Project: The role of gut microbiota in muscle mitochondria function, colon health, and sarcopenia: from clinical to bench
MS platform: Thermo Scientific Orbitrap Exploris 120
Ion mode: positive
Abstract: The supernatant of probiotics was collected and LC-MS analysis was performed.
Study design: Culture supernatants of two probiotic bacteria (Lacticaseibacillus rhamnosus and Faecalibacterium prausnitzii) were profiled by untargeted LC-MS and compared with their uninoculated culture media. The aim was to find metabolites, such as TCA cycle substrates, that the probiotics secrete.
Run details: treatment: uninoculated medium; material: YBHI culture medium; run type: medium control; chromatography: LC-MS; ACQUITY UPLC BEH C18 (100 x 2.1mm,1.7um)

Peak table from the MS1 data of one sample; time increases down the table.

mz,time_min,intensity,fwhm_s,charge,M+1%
703.3,3.78,1.0e6,5,1,45
735.4,3.78,6.4e5,5,-,-
573.3,3.78,5.2e5,3,-,-
370.2,3.78,5.0e5,7,-,-
766.4,3.78,4.6e5,7,-,-
618.0,3.78,4.0e5,4,-,-
976.0,3.78,2.6e5,5,-,-
698.3,3.79,2.3e6,3,-,-
575.3,3.79,2.2e6,3,-,-
680.0,3.79,2.2e6,5,-,-
296.1,3.79,2.1e6,3,-,-
458.2,3.79,1.4e6,9,-,-
622.2,3.79,1.4e6,3,-,-
272.2,3.79,7.8e5,3,-,-
734.9,3.79,7.8e5,4,-,-
537.2,3.79,7.7e5,5,-,-
886.5,3.79,6.2e5,6,1,67
221.0,3.79,3.8e5,3,-,-
695.4,3.79,3.3e5,6,-,-
645.3,3.80,3.2e6,3,1,30
555.3,3.80,2.5e6,6,-,-
269.0,3.80,2.4e6,3,-,-
926.0,3.80,2.1e6,5,1,79
85.0,3.80,1.2e6,7,-,-
381.1,3.80,9.9e5,10,-,-
125.0,3.80,9.5e5,4,-,-
127.0,3.80,9.0e5,5,-,-
184.1,3.80,8.6e5,3,-,-
504.2,3.80,7.1e5,5,1,34
369.1,3.80,5.9e5,5,-,-
649.3,3.80,5.4e5,5,-,-
71.3,3.80,4.6e5,3,-,-
97.0,3.80,4.4e5,4,-,-
617.6,3.80,3.5e5,4,-,-
100.1,3.80,2.8e5,5,-,-
543.3,3.81,2.4e6,3,1,23
299.0,3.81,2.3e6,3,-,-
330.1,3.81,2.2e6,6,-,-
403.2,3.81,2.2e6,3,-,-
926.5,3.81,2.1e6,4,1,26
